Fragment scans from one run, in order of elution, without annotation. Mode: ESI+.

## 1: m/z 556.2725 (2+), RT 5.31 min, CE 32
956.469;6, 897.444;14, 799.387;5, 798.379;16, 669.331;10, 659.343;6, 659.008;5, 556.273;100, 449.722;6, 449.225;20, 229.118;12, 215.103;30, 203.224;9, 201.124;38, 187.108;85, 183.113;8, 156.077;38, 147.076;11, 142.086;12, 130.050;11, 129.138;7, 129.102;8, 127.087;10, 110.072;54, 101.071;6, 86.096;15, 84.081;8, 84.045;18

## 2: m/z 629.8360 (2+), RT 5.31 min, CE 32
857.926;9, 857.431;12, 856.931;8, 729.653;8, 717.641;6, 626.342;5, 609.324;8, 608.340;58, 607.842;100, 599.826;10, 599.330;26, 598.844;9, 572.287;9, 571.955;13, 571.627;8, 496.242;8, 419.225;6, 234.109;13, 216.098;9, 186.124;12, 147.076;17, 130.050;14, 129.102;69, 127.087;5, 110.097;15, 110.072;18, 105.065;7, 101.071;9

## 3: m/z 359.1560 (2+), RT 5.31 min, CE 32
434.211;15, 433.205;100, 415.202;17, 397.211;13, 336.171;18, 325.704;12, 306.634;14, 259.091;19, 257.113;37, 241.130;15, 239.102;32, 213.124;25, 170.045;12, 157.109;16, 152.072;34, 148.061;20, 140.035;15, 130.050;39, 112.087;13, 110.071;32, 102.055;28, 98.059;13, 88.039;49, 86.097;19, 84.045;43, 75.672;12, 72.081;62, 70.065;33

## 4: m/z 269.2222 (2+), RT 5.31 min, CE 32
409.311;14, 269.222;100, 261.211;21, 260.709;71, 260.212;41, 251.705;27, 251.205;20, 242.700;12, 184.181;7, 136.076;7, 129.139;18, 128.113;44, 121.102;8, 119.599;17, 115.124;7, 112.112;60, 99.080;9, 98.096;21, 97.713;7, 85.617;6, 84.081;48, 84.044;11, 83.712;6, 81.070;20, 72.044;14, 58.065;32, 51.567;6

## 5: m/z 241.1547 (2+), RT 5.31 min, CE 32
409.308;23, 364.295;18, 259.049;23, 243.020;28, 241.158;18, 232.149;83, 229.000;75, 227.938;31, 227.021;83, 223.177;29, 214.672;17, 214.170;35, 210.155;32, 201.922;31, 195.077;20, 183.912;100, 175.121;19, 174.107;43, 165.134;19, 160.111;25, 154.111;27, 153.103;41, 130.050;19, 129.138;21, 99.081;27, 84.044;98, 81.070;42, 72.081;38

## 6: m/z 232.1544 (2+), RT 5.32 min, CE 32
232.155;100, 227.429;3, 223.175;4, 217.954;20, 214.171;6, 213.958;4, 209.049;3, 201.923;9, 199.944;14, 186.113;4, 185.930;4, 183.911;35, 174.106;6, 173.081;29, 172.316;3, 168.926;4, 164.056;6, 153.104;8, 144.102;4, 143.071;11, 140.155;3, 85.029;93, 72.081;4, 60.081;7

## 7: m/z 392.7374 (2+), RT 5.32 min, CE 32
308.175;41, 302.812;29, 150.026;63, 149.023;97, 147.077;98, 130.051;100, 129.103;33, 110.072;50, 84.045;51, 71.187;30, 70.065;57

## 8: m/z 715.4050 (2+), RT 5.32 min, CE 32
830.481;4, 731.415;8, 715.406;100, 707.890;6, 707.387;19, 706.895;44, 706.411;24, 701.697;5, 701.362;6, 693.359;5, 660.369;6, 642.377;6, 633.359;4, 583.315;6, 565.308;4, 564.323;4, 260.162;6, 240.134;9, 216.098;9, 212.101;7, 186.124;8, 184.109;5, 147.076;14, 140.071;5, 130.050;9, 129.102;45, 110.071;8, 102.055;6

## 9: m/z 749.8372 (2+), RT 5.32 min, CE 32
1092.501;10, 1091.478;17, 746.616;16, 746.365;29, 746.108;82, 745.856;68, 745.605;24, 741.837;16, 741.358;30, 740.835;14, 697.312;12, 653.794;10, 465.157;12, 355.163;10, 310.141;11, 303.127;12, 226.119;13, 221.092;21, 216.098;23, 193.087;13, 184.108;10, 148.076;10, 147.077;13, 140.071;12, 136.076;100, 130.051;14, 129.102;39, 110.072;57

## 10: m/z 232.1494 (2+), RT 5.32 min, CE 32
309.320;4, 217.953;20, 213.959;10, 203.938;5, 201.923;12, 199.945;18, 185.927;5, 183.912;49, 174.105;5, 173.081;32, 165.903;4, 164.056;9, 153.103;6, 143.071;19, 125.227;4, 85.029;100, 72.081;6, 60.081;8

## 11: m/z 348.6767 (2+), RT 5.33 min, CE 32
465.225;6, 438.248;13, 420.235;7, 351.176;10, 348.677;100, 341.192;20, 339.668;5, 261.062;13, 235.119;26, 232.115;5, 231.113;54, 220.128;5, 219.627;34, 217.108;6, 213.097;6, 210.621;6, 207.124;14, 204.134;32, 195.088;12, 186.091;11, 166.061;11, 147.112;5, 129.102;15, 120.081;69, 110.071;34, 84.081;21, 84.045;9, 70.065;48

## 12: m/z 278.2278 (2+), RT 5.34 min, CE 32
534.541;14, 311.399;15, 269.222;43, 264.875;16, 260.721;13, 260.218;35, 251.709;15, 251.213;28, 242.697;13, 229.237;13, 208.882;17, 205.987;23, 203.224;27, 190.871;13, 172.182;17, 149.024;13, 136.076;44, 129.139;60, 128.113;100, 119.600;43, 116.071;46, 112.112;45, 98.096;33, 84.081;49, 84.044;17, 72.045;24, 70.065;13, 58.065;16

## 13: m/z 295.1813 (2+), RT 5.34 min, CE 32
488.312;16, 470.293;6, 454.272;6, 371.230;15, 359.266;15, 353.219;9, 295.182;23, 286.174;12, 268.905;8, 250.895;13, 240.135;35, 236.877;13, 231.170;7, 222.123;6, 218.869;7, 208.884;10, 203.102;17, 190.872;8, 185.094;10, 140.072;8, 129.102;100, 118.086;25, 86.096;21, 84.081;27, 84.045;48, 74.060;80, 72.081;39, 56.050;21

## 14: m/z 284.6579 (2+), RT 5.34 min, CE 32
456.220;7, 455.226;18, 302.061;7, 287.007;14, 275.713;8, 269.162;7, 268.983;7, 213.642;7, 210.240;5, 201.122;5, 156.077;85, 142.124;14, 112.111;6, 110.072;37, 86.096;100

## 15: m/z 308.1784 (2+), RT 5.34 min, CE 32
595.199;16, 443.289;18, 332.220;18, 324.204;14, 308.179;45, 299.174;34, 290.170;29, 267.165;17, 213.409;14, 137.046;100, 117.415;14, 110.072;20, 84.081;35, 76.975;12, 67.629;13, 53.939;13

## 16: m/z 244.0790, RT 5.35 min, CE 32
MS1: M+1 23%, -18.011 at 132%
229.930;53, 226.068;42, 215.956;41, 198.114;100, 185.909;45, 181.916;73, 142.051;42, 85.028;43

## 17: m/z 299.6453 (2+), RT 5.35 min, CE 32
453.243;11, 366.212;9, 338.181;9, 302.063;34, 285.028;28, 284.038;17, 283.038;43, 282.052;30, 281.051;100, 267.009;14, 265.019;23, 253.130;18, 251.150;33, 246.635;10, 235.119;23, 234.126;12, 227.124;10, 205.082;16, 187.071;9, 166.061;11, 118.050;27, 116.071;44, 110.071;85, 86.096;9, 74.060;27, 73.046;10, 72.044;15, 70.065;18

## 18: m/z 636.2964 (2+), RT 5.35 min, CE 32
627.801;13, 627.280;13, 540.263;11, 242.147;15, 220.839;10, 215.101;16, 204.085;13, 201.124;24, 187.109;24, 186.428;9, 186.076;14, 147.074;11, 146.496;12, 144.067;16, 138.056;12, 129.103;23, 126.055;23, 110.072;100, 101.071;16

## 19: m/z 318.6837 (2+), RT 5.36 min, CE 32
406.250;5, 350.233;5, 332.220;6, 309.664;11, 309.161;25, 296.171;12, 295.666;39, 295.165;100, 287.160;6, 286.659;19, 286.160;45, 277.154;8, 268.148;6, 254.154;6, 245.146;9, 231.150;5, 226.630;6, 218.868;4, 204.129;9, 203.628;30, 185.096;7, 156.077;19, 130.050;19, 110.071;49, 109.064;8, 85.028;24, 84.044;14, 81.070;6

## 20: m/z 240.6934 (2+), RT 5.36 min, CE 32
409.303;27, 391.293;18, 364.297;21, 243.019;54, 232.182;20, 231.644;28, 231.140;79, 229.003;100, 227.021;89, 226.048;40, 223.175;55, 214.169;46, 209.147;55, 201.132;17, 181.917;34, 174.137;16, 173.100;18, 165.133;21, 153.103;49, 152.095;34, 129.102;71, 112.112;21, 99.080;44, 84.081;39, 84.045;20, 81.070;65, 72.081;49, 70.066;19

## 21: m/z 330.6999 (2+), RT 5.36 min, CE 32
571.349;9, 472.277;24, 454.264;11, 430.302;24, 371.229;16, 330.701;18, 313.259;12, 272.679;17, 272.179;67, 263.174;17, 258.145;11, 240.134;25, 231.098;19, 203.103;42, 189.124;13, 185.165;10, 185.092;11, 183.148;10, 168.065;10, 140.070;15, 129.102;100, 90.055;71, 86.096;29, 84.081;41, 84.044;50, 74.060;90, 72.081;78, 56.050;20

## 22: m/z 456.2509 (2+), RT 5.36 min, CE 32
683.384;9, 569.340;6, 564.324;4, 456.251;50, 447.743;6, 447.245;8, 436.231;4, 398.739;5, 385.220;8, 343.161;5, 342.196;5, 266.161;15, 251.150;6, 248.158;12, 229.118;15, 202.126;6, 201.123;100, 186.088;5, 183.113;8, 158.093;4, 156.102;7, 141.102;8, 129.102;14, 110.071;51, 88.039;11, 87.055;8, 86.096;33, 84.081;8

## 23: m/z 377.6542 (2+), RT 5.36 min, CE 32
540.226;16, 443.168;5, 395.143;5, 364.156;29, 363.754;6, 363.656;100, 346.118;9, 315.132;13, 298.602;12, 286.602;7, 286.098;16, 271.117;8, 270.615;42, 269.610;9, 235.119;29, 221.080;7, 207.126;6, 189.106;6, 187.091;28, 166.062;12, 162.103;5, 155.119;16, 142.069;10, 126.038;5, 110.071;41, 86.096;22, 74.006;15, 70.065;98

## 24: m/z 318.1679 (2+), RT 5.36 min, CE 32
480.256;2, 406.249;3, 350.229;3, 332.221;3, 318.168;100, 309.667;5, 309.162;16, 295.667;17, 295.165;55, 286.658;10, 286.160;24, 277.155;5, 268.151;4, 263.156;3, 254.152;5, 245.146;6, 231.149;2, 226.630;3, 204.130;4, 203.628;16, 185.096;3, 156.077;10, 130.050;10, 110.071;24, 109.063;4, 85.028;12, 84.044;7, 81.070;3

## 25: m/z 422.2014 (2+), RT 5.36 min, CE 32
615.248;18, 614.324;11, 598.219;9, 581.194;7, 556.212;7, 499.292;5, 422.206;9, 405.180;5, 399.203;5, 348.141;5, 255.110;5, 241.084;9, 230.078;8, 229.155;30, 195.079;7, 184.071;6, 182.081;64, 165.055;27, 136.076;33, 129.103;7, 112.088;5, 110.072;9, 88.039;17, 87.055;19, 86.097;9, 84.081;8, 84.045;16, 70.065;100

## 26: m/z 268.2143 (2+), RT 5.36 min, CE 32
268.215;100, 260.203;16, 259.701;39, 259.208;12, 253.881;9, 250.697;20, 185.002;8, 148.577;7, 144.663;7, 129.645;8, 112.112;35, 110.072;9, 99.081;11, 98.096;7, 87.109;7, 84.081;33, 81.070;20, 79.983;6, 58.065;22

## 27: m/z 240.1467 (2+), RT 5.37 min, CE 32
409.309;16, 364.298;20, 362.290;14, 242.040;13, 231.143;40, 226.047;39, 225.940;14, 223.176;38, 216.041;14, 214.171;44, 213.163;12, 209.148;30, 199.928;15, 181.918;27, 153.103;13, 152.095;15, 129.138;15, 129.103;100, 112.113;20, 99.081;55, 84.081;12, 84.045;11, 81.070;86, 72.932;10, 72.081;44, 69.070;14

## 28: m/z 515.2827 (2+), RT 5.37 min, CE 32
615.646;35, 589.308;25, 515.280;64, 493.788;35, 493.286;88, 484.277;19, 284.162;23, 267.138;17, 257.742;14, 187.145;57, 186.124;32, 185.164;18, 183.115;15, 155.119;58, 147.076;17, 130.050;18, 129.103;100, 112.113;15, 110.072;79, 102.056;21, 101.071;22, 96.185;16, 86.097;85, 84.081;75, 84.045;52, 72.081;29

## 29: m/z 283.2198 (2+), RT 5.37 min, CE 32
454.230;8, 303.015;8, 301.060;70, 285.009;100, 283.219;54, 275.207;16, 274.704;53, 274.219;9, 268.982;25, 268.930;13, 267.000;10, 265.690;17, 257.172;21, 208.887;9, 200.896;8, 119.318;8, 112.113;17, 98.595;8, 84.261;8, 84.081;8, 72.080;7, 65.988;7, 62.522;7, 58.065;7

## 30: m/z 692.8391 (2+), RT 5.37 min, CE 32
987.507;5, 822.470;3, 814.047;8, 813.727;5, 786.419;4, 692.837;12, 688.828;5, 688.586;7, 688.339;5, 683.837;8, 658.343;8, 627.337;30, 626.836;69, 626.615;5, 614.328;51, 613.829;100, 332.146;8, 266.153;5, 204.083;3, 201.123;3, 185.164;4, 185.092;4, 156.076;4, 147.077;5, 137.107;3, 129.102;24, 110.096;14, 110.072;19

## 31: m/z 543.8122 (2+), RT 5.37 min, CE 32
799.427;10, 647.338;17, 647.001;24, 553.306;9, 534.773;14, 532.267;18, 522.296;11, 521.793;28, 490.255;12, 231.099;25, 225.091;10, 213.163;10, 213.089;13, 209.095;14, 203.104;16, 186.123;17, 185.167;23, 185.091;12, 147.076;25, 140.071;18, 130.049;14, 129.102;100, 110.071;64, 102.055;19, 101.072;12, 86.097;55, 84.081;54, 84.044;37

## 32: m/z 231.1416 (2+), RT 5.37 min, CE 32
217.954;35, 217.031;51, 216.918;24, 213.958;23, 203.103;100, 203.018;29, 199.024;30, 198.985;36, 192.910;25, 188.924;42, 185.094;28, 185.008;18, 183.911;67, 171.015;19, 170.914;47, 168.066;36, 164.900;20, 159.012;26, 144.996;23, 140.070;96, 136.905;35, 102.055;36, 101.071;22, 100.949;19, 86.096;21, 84.960;34, 81.070;20, 74.060;51

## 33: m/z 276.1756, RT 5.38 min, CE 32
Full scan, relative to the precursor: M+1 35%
262.881;56, 218.866;82, 143.002;42, 110.071;91, 85.028;100, 84.081;94, 84.045;42, 60.002;48

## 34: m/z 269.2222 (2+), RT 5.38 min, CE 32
421.352;10, 409.310;13, 309.157;20, 281.160;25, 269.221;100, 266.158;14, 261.211;20, 260.709;87, 260.211;38, 251.705;28, 251.203;11, 242.701;13, 210.673;8, 129.138;18, 129.102;14, 128.113;32, 119.599;11, 112.112;61, 110.072;46, 103.123;12, 99.080;10, 98.096;15, 84.081;85, 81.070;26, 74.060;23, 69.069;10, 58.065;41, 50.287;7

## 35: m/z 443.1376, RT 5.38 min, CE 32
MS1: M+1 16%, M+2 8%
443.137;100, 425.124;7, 407.117;2, 319.141;2, 307.140;2, 305.136;1, 240.137;1, 235.119;3, 231.114;5, 221.103;1, 207.125;2, 186.091;2, 182.079;1, 166.059;2, 147.074;1, 145.099;1, 136.075;4, 129.103;3, 128.072;1, 120.081;10, 110.071;24, 101.071;2, 86.096;2, 84.080;4, 84.044;6, 82.065;2, 72.081;2, 70.065;9

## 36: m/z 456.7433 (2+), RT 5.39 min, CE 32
684.383;7, 683.377;8, 569.342;5, 498.305;4, 456.749;27, 447.740;7, 447.248;6, 436.227;4, 385.216;9, 343.164;4, 342.195;4, 322.188;4, 266.161;14, 251.148;6, 248.159;11, 229.118;15, 202.127;9, 201.123;100, 183.113;8, 158.093;4, 156.102;8, 141.102;9, 129.102;13, 110.071;49, 88.039;9, 87.055;6, 86.096;32, 84.081;7

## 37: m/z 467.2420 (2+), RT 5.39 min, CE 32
705.365;7, 686.333;12, 658.326;7, 587.293;5, 586.304;7, 472.267;5, 467.242;100, 458.728;9, 458.238;15, 457.208;4, 416.723;9, 410.222;6, 409.729;7, 408.208;21, 407.713;43, 366.125;5, 343.162;5, 266.161;8, 248.160;11, 229.119;6, 201.124;38, 129.102;44, 110.071;35, 88.039;6, 86.096;22, 84.081;31, 84.045;9, 72.081;12

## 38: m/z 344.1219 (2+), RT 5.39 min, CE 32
572.208;23, 483.149;18, 368.119;31, 350.110;11, 344.119;40, 335.113;10, 321.119;35, 312.613;10, 312.116;10, 271.103;9, 263.606;10, 253.093;83, 236.067;17, 235.084;9, 225.100;13, 206.094;13, 205.098;16, 201.122;18, 188.071;65, 170.060;11, 159.092;71, 146.060;11, 132.081;10, 130.066;76, 110.071;100, 88.040;19, 74.024;33, 70.029;93

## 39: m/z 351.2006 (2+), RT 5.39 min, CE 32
597.335;4, 489.288;9, 488.283;35, 389.215;20, 336.924;4, 334.676;7, 334.176;17, 275.188;12, 274.256;4, 274.187;100, 257.162;6, 251.138;7, 214.118;15, 187.109;8, 186.124;89, 175.119;34, 169.097;20, 158.093;9, 152.071;6, 142.098;6, 141.102;22, 127.087;16, 116.070;4, 110.071;4, 88.039;12, 87.056;9, 72.081;60, 70.065;4

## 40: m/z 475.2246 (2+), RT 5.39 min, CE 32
475.223;100, 466.710;11, 466.222;12, 453.215;19, 444.712;7, 444.221;12, 424.694;8, 418.204;9, 417.710;12, 416.191;33, 415.696;49, 395.697;13, 386.707;10, 367.185;8, 358.681;17, 358.183;33, 302.644;9, 302.133;12, 301.641;14, 293.129;11, 244.616;14, 201.123;10, 129.103;15, 110.072;21, 86.097;16, 84.081;22, 84.044;9, 72.081;7

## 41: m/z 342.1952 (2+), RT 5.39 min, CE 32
498.301;19, 385.219;25, 342.195;38, 334.177;12, 333.681;31, 290.165;14, 285.174;25, 266.161;30, 251.150;37, 249.656;9, 248.158;32, 234.125;11, 187.072;13, 186.088;14, 166.062;13, 159.077;43, 158.093;36, 157.134;11, 141.066;16, 129.102;43, 120.065;25, 110.072;100, 88.039;37, 87.055;27, 86.096;44, 84.081;27, 74.060;26, 70.029;31

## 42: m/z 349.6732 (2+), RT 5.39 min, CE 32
349.673;40, 328.162;33, 327.660;100, 327.207;21, 327.128;19, 302.769;6, 292.143;28, 279.072;9, 271.089;6, 270.590;24, 262.069;14, 261.062;53, 248.082;13, 234.628;11, 219.015;10, 208.992;6, 203.100;6, 174.973;9, 168.553;8, 156.962;5, 129.103;7, 110.071;13, 86.096;27, 84.080;7, 84.045;8, 81.070;7, 72.080;8, 70.066;10

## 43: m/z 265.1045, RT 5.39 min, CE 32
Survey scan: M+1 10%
265.103;100, 251.007;5, 232.998;5, 220.997;11, 185.071;13, 184.064;6, 181.082;16, 120.081;73, 72.937;5

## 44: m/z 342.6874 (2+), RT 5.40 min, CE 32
498.301;11, 385.221;19, 342.687;49, 334.175;14, 333.684;16, 290.166;14, 285.175;14, 266.158;23, 251.150;33, 248.159;29, 234.124;9, 201.124;24, 187.071;14, 186.087;10, 167.068;16, 166.060;11, 159.076;52, 158.093;22, 141.066;11, 129.102;36, 120.065;23, 110.071;100, 88.039;30, 87.055;22, 86.096;50, 84.081;24, 74.060;24, 70.029;33

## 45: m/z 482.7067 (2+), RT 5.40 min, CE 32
756.855;6, 756.364;16, 755.869;19, 504.916;8, 504.581;27, 504.246;30, 498.572;6, 302.173;6, 284.161;8, 215.139;7, 201.123;20, 188.147;7, 187.144;58, 174.132;7, 173.129;100, 157.097;6, 129.102;27, 128.107;9, 120.081;9, 110.071;25, 105.066;7, 101.071;18, 87.055;7, 86.096;43, 84.081;24, 84.044;18, 72.081;7, 70.065;47

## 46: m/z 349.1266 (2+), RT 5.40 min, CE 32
453.485;8, 343.527;17, 331.849;10, 327.658;82, 327.193;35, 327.130;32, 292.143;20, 279.070;21, 271.094;10, 270.591;34, 262.076;9, 261.062;100, 248.081;9, 237.021;10, 219.014;17, 212.986;10, 174.973;23, 168.552;10, 156.964;11, 129.102;12, 110.072;19, 86.097;38, 84.081;22, 84.044;10, 70.065;11

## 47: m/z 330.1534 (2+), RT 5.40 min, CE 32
571.331;21, 559.339;16, 472.271;30, 454.259;25, 430.303;44, 353.222;12, 341.255;15, 310.629;13, 272.179;90, 263.173;26, 260.510;11, 240.135;26, 231.098;21, 224.177;14, 219.966;13, 203.103;41, 185.164;22, 140.071;19, 129.102;100, 127.204;12, 90.055;77, 86.096;35, 84.081;41, 84.045;52, 74.060;96, 72.081;81, 56.276;15, 56.050;31

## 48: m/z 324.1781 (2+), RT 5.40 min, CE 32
629.452;15, 278.104;35, 265.106;100, 160.457;15, 130.674;13, 110.072;21, 105.149;14

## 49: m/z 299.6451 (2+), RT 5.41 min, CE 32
453.245;8, 366.213;13, 338.183;14, 302.062;28, 285.026;27, 284.036;17, 283.038;54, 282.054;31, 281.052;100, 267.008;11, 265.020;15, 253.129;15, 251.150;25, 235.120;19, 227.124;7, 205.083;16, 187.073;8, 166.062;8, 160.059;8, 156.140;7, 118.050;29, 116.071;28, 110.071;63, 86.096;13, 74.059;27, 73.047;12, 72.045;15, 70.065;11

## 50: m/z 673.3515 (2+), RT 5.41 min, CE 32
812.455;4, 713.377;5, 673.347;19, 651.858;59, 651.357;100, 642.843;4, 642.357;6, 636.348;5, 589.331;3, 578.322;4, 490.262;6, 419.222;5, 257.162;3, 242.113;14, 240.137;3, 234.109;10, 217.083;3, 214.118;4, 199.072;3, 186.124;9, 185.166;4, 181.062;3, 147.077;8, 131.082;16, 130.050;7, 129.102;39, 110.072;5, 101.071;5

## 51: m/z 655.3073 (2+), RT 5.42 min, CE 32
817.398;5, 755.867;4, 678.297;3, 655.308;100, 650.004;4, 646.799;5, 646.304;5, 636.321;4, 632.310;3, 574.276;3, 573.776;6, 565.273;5, 564.770;12, 550.774;4, 550.242;3, 526.259;7, 504.224;3, 493.220;7, 465.225;7, 319.141;11, 235.119;10, 231.114;4, 207.124;12, 166.061;5, 156.077;5, 129.102;5, 120.081;5, 110.071;45

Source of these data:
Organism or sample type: Homo sapiens
MS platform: Thermo Q Exactive HF-X Orbitrap
Preparation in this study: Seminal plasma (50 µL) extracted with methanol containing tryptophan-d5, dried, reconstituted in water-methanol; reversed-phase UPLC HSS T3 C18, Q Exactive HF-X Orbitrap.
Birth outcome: Not-live birth
Clinical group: normal semen quality
Material: seminal plasma
Run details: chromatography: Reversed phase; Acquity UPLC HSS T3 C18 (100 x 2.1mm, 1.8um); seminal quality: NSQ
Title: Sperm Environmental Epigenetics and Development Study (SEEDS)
